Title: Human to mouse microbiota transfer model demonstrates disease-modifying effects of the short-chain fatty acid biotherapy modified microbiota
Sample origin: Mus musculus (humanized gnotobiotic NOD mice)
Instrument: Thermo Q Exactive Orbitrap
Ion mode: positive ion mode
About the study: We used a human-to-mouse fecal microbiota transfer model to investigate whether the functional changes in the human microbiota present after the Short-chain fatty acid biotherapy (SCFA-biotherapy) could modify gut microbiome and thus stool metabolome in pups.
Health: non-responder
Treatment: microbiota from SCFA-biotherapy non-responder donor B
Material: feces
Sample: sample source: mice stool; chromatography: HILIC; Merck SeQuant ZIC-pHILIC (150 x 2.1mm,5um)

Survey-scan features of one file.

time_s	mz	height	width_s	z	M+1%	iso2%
905	332.1821	1.5e6	16	-	-	-
905	369.2135	1.2e6	15	-	-	-
905	421.1936	1.2e6	11	-	-	-
906	262.1404	4.6e6	13	1	12	-
906	272.1723	2.0e6	18	-	-	-
907	231.1091	2.8e6	18	-	-	-
907	309.1383	1.4e6	19	-	-	-
908	458.2658	3.8e6	42	-	-	-
908	312.0833	3.0e6	14	-	-	-
908	303.1780	2.5e6	17	-	-	-
908	334.1608	2.1e6	35	1	30	-
908	219.0271	1.7e6	12	-	-	-
908	249.1080	1.5e6	16	-	-	-
908	285.1443	1.5e6	17	-	-	-
908	256.6218	1.2e6	14	-	-	-
908	242.0665	1.1e6	19	-	-	-
908	406.1319	9.9e5	20	-	-	-
909	381.1865	1.7e6	22	-	-	-
909	316.1624	1.2e6	26	-	-	-
909	343.2093	1.1e6	16	-	-	-
909	235.0927	1.0e6	9	-	-	-
909	425.2401	9.9e5	16	-	-	-
910	398.2023	1.8e6	18	-	-	-
910	145.0499	9.9e5	9	-	-	-
911	481.2149	3.3e6	18	-	-	-
911	488.1975	1.1e6	5	-	-	-
912	335.0642	2.5e6	18	-	-	-
912	311.1605	2.0e6	28	-	-	-
912	319.1631	1.3e6	17	-	-	-
913	384.1507	2.7e6	16	-	-	-
913	245.1136	2.6e6	20	-	-	-
913	318.1301	2.1e6	69	-	-	-
913	139.0556	1.6e6	14	-	-	-
914	134.0814	2.7e6	20	-	-	-
914	602.2893	1.1e6	13	-	-	-
914	192.0874	1.1e6	11	-	-	-
915	291.1552	1.6e6	37	-	-	-
915	403.1348	1.1e6	5	-	-	-
916	301.6486	3.2e6	10	-	-	-
916	387.2490	1.1e6	15	-	-	-
916	376.1839	3.4e6	15	-	-	-
916	174.0878	2.4e6	15	-	-	-
916	371.2289	1.8e6	15	-	-	-
916	266.1708	1.4e6	4	-	-	-
916	459.2689	1.3e6	33	-	-	-
917	118.0695	4.4e6	5	-	-	-
917	331.1254	2.6e6	15	-	-	-
917	275.1358	2.5e6	28	-	-	-
917	132.0772	1.1e6	14	-	-	-
918	116.0344	1.2e6	15	-	-	-
918	267.1140	1.1e6	33	-	-	-
918	315.1777	1.0e6	19	-	-	-
919	118.0516	3.5e6	10	-	-	-
919	330.1391	1.0e6	10	-	-	-
919	133.0609	1.0e6	19	-	-	-
920	323.1325	2.5e6	16	-	-	-
920	249.1173	1.5e6	23	-	-	-
920	247.1446	1.2e6	33	-	-	-
921	501.2303	2.2e6	17	-	-	-
921	339.1071	1.5e6	21	-	-	-
921	374.1442	1.1e6	15	-	-	-
921	223.0930	1.1e6	20	-	-	-
922	266.1009	1.6e6	14	-	-	-
922	447.2095	1.4e6	17	-	-	-
922	399.1762	1.4e6	26	-	-	-
922	358.1351	1.0e6	21	-	-	-
923	119.0838	4.7e6	15	-	-	-
923	105.0742	4.0e6	17	-	-	-
923	570.4232	2.3e6	13	-	-	-
923	386.2038	1.4e6	20	-	-	-
923	139.0685	1.4e6	16	-	-	-
923	101.0710	1.2e6	15	-	-	-
923	344.1975	1.1e6	5	-	-	-
923	104.0818	1.0e6	5	-	-	-
924	344.2546	1.7e6	19	-	-	-
924	460.2032	1.3e6	15	-	-	-
924	330.1763	1.3e6	25	-	-	-
924	295.1141	1.2e6	12	-	-	-
924	325.1133	9.9e5	25	-	-	-
925	118.1042	4.2e6	6	-	-	-
925	86.0601	3.7e6	13	-	-	-
925	130.1592	2.9e6	41	-	-	-
925	331.1501	2.5e6	29	-	-	-
925	289.1515	2.5e6	14	-	-	-
925	232.0456	2.3e6	11	-	-	-
925	404.2167	1.1e6	12	-	-	-
925	796.5922	1.1e6	8	-	-	-
926	266.1536	2.0e6	22	-	-	-
926	305.1346	1.9e6	15	-	-	-
926	405.1718	1.2e6	18	-	-	-
926	260.0535	1.1e6	11	-	-	-
926	118.1216	3.0e6	16	-	-	-
926	305.1830	1.2e6	28	-	-	-
926	245.1864	1.2e6	19	-	-	-
926	233.1250	1.0e6	18	-	-	-
927	203.1145	4.4e6	15	-	-	-
927	352.1605	2.3e6	22	-	-	-
927	373.1600	2.3e6	20	-	-	-
927	247.1657	1.1e6	16	-	-	-
928	346.1352	4.0e6	15	-	-	-
